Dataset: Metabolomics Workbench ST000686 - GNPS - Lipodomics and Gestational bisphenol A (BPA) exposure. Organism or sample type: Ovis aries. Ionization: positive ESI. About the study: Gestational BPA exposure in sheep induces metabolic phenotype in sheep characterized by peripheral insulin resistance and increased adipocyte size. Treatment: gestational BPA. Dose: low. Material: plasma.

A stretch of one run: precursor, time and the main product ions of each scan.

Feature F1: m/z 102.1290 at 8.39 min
# big peaks
60.0472,60.0839,102.1282
# mid-size peaks
58.0673,74.0981

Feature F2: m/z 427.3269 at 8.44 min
# big peaks
427.3258
# mid-size peaks
162.9461,185.1170,264.2681,418.3216,418.8228
# small peaks
86.1021,118.9201,136.9328,139.1119,149.0229,180.9582,184.0740,222.0202,240.0302,265.2717,295.2050,308.2136

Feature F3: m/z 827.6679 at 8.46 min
# big peaks
184.0727
# mid-size peaks
768.6066,798.6292
# small peaks
618.6131,798.1292,809.6937,816.6974

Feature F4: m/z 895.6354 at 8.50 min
# big peaks
837.6796,895.6385
# mid-size peaks
778.6068
# small peaks
654.6140,810.5899

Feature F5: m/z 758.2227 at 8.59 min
# big peaks
758.2195
# mid-size peaks
184.0724,281.0500,341.0171,355.0687,415.0353,429.0874,503.1057
# small peaks
147.0648,149.0440,207.0313,221.0834,266.9978,295.1022,299.0606,326.9650,359.0276,741.1921

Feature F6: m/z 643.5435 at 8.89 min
# big peaks
608.5688,643.5445
# mid-size peaks
341.3045,342.3074,369.3511
# small peaks
275.1991,367.3333,607.5651,626.5789

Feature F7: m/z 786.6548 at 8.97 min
# big peaks
184.0726
# mid-size peaks
100.1122,685.5499
# small peaks
784.0680

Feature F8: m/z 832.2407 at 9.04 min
# big peaks
832.2375
# mid-size peaks
184.0720,281.0494,355.0690,649.5134,773.5072
# small peaks
221.0829,266.9978,295.1024,299.0620,341.0161,400.9836,415.0323,429.0876,503.1073,577.1226,815.2131,815.7094

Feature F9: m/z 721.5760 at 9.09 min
# big peaks
721.5811
# mid-size peaks
59.0627,397.2746,580.5326,711.5646
# small peaks
184.0705,325.2112,343.2251,451.2169,704.6394,719.0382,719.2596,719.3032

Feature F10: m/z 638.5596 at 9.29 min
# big peaks
268.2995,269.3035,571.5831,620.6605,621.3104,621.6171,638.5676
# mid-size peaks
95.0871,97.1013,270.3069,282.3215,283.2651,287.3140,311.2960,335.1797,370.3968,509.1795,565.2382

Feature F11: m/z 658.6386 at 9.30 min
# big peaks
640.6271,658.6443
# mid-size peaks
360.3515

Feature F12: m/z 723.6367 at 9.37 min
# big peaks
723.6337
# mid-size peaks
59.0636,663.4517,665.6531
# small peaks
88.1131,354.2671,413.2647,495.2648,551.3414,603.5402,607.3862,625.5136,636.6642,664.4542,664.5106,688.6519,705.5576,706.4895

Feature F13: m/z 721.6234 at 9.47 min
# big peaks
721.6222
# mid-size peaks
59.0622,580.5353
# small peaks
184.0721,397.2725,451.2198,469.2006,595.3306,623.5143,686.5416,689.5773,704.6985

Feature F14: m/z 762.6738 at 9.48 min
# big peaks
184.0725,762.6701
# mid-size peaks
100.1124,508.5084,680.6189,744.7190
# small peaks
185.0760,295.2284,369.3518,519.4357,522.5189,702.7779

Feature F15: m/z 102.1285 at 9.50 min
# big peaks
60.0474,60.0840,102.1295
# mid-size peaks
58.0676,74.0983
# small peaks
57.0722,72.0826

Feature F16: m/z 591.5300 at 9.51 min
# big peaks
591.5326
# small peaks
95.0864,95.0966,97.0996,109.1011,121.0996,123.1155,165.1354,253.2544,265.2561,309.0542,531.5640,559.5784,573.5739,574.4167,589.6470

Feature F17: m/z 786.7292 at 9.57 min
# big peaks
184.0722,786.7276
# small peaks
784.1199

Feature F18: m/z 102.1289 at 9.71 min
# big peaks
60.0471,60.0838,102.1290
# mid-size peaks
58.0677,74.0983
# small peaks
57.0734,72.0830

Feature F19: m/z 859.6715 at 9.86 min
# big peaks
859.6758
# small peaks
184.0723,647.4911,676.5315,799.5794,800.5272,842.7004

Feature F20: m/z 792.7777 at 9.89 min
# big peaks
519.4393,521.4547,549.4850,577.5176,792.7766
# mid-size peaks
493.4227,495.4378,508.5065,522.5216,526.5187,535.4741,536.5386,540.5352,547.4717,554.5483,563.5001,575.5006,774.7719

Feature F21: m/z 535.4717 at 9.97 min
# big peaks
535.4707
# small peaks
69.0721,71.0880,83.0887,95.0880,97.1054,121.1008,123.1161,187.1446,197.0811,229.2115,237.2223,257.2459,264.2661,265.2703,299.2576,419.2305,475.2965

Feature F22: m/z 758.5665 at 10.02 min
# big peaks
758.5668
# mid-size peaks
184.0733
# small peaks
751.6556

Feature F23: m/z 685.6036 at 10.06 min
# big peaks
685.6097
# small peaks
317.2087,367.3336,368.3356,468.4165,667.7025,683.4149

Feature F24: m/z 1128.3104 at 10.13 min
# big peaks
1128.3126
# mid-size peaks
281.0507,355.0697,429.0890,503.1067
# small peaks
207.0305,221.0836,295.1049,341.0166,369.1169,415.0374,913.7094,913.7383,1068.6577,1068.7290,1095.2620,1111.2871

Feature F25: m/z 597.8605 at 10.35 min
# big peaks
597.8609
# small peaks
90.1275,311.2615

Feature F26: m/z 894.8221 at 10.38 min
# big peaks
894.8188
# mid-size peaks
577.5168
# small peaks
88.1130,264.2686,607.5629,610.5894,612.6060,621.5453,635.5942,638.5855,640.5980,652.6006,876.8622,891.7404

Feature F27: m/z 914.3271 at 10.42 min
# big peaks
609.8653,610.8719,611.8777,914.3238
# mid-size peaks
612.8835,613.8900
# small peaks
608.8582

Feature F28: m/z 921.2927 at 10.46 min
# big peaks
921.2927
# small peaks
611.8776,614.8926,615.8959,616.8991,632.8530,633.8593,918.3185

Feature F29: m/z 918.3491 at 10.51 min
# big peaks
613.8898,918.3489
# mid-size peaks
612.8832,614.8934

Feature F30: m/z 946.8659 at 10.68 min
# big peaks
907.7690
# mid-size peaks
603.5328,610.8738,611.8781,623.5021,625.5148,642.9260,643.9388,644.9415,662.6411,664.6570,928.8996,929.8967

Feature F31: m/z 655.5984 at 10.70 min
# big peaks
287.2543,655.5972
# mid-size peaks
369.3505
# small peaks
147.1153,161.1320,175.1472,259.2450

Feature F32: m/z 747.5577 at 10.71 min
# big peaks
747.5562
# mid-size peaks
319.1933,369.3491,379.2129
# small peaks
135.1157,147.1178,149.1293,161.1314,175.1488,179.1826,184.0744,203.1778,233.2237,243.2072,257.2242,273.2574,287.2732,337.2030

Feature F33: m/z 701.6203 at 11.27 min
# big peaks
701.6166
# mid-size peaks
333.2022,660.6313
# small peaks
184.0731,291.2856,292.2890,305.2444,333.2743,369.3506,370.3522,563.4438,581.5385,603.5226,659.6293,678.6392

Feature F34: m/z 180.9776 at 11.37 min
# big peaks
98.9750
# mid-size peaks
54.9885,61.0676,77.0399,79.0554,98.8954,116.9856,121.1213,122.9837,123.0437,123.0805,123.0872,138.9686,139.9231,139.9669,140.0032,150.9862,180.9747

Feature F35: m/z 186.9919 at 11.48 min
# big peaks
104.9928,169.9657
# mid-size peaks
127.9555,145.0969,186.9946
# small peaks
85.9461,88.0228,145.9659

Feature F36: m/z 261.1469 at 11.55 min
# big peaks
98.9749,99.9779,140.0020,141.0050,159.0315,160.0354,242.9727
# mid-size peaks
109.1022,116.9836,118.9707,147.1144,158.9953,177.0149,178.9573,201.0152,201.0582,201.0872,219.0871

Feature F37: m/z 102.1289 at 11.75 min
# big peaks
60.0473,60.0841,102.1286
# mid-size peaks
58.0679,74.0984
# small peaks
57.0728,72.0827

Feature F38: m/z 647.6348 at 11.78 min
# big peaks
647.6321
# small peaks
57.0737,71.0840,85.1068,99.1183,189.1655,265.2543,527.8752,527.9021,569.8757,585.8871,587.8102,587.8478,587.8855,587.9659
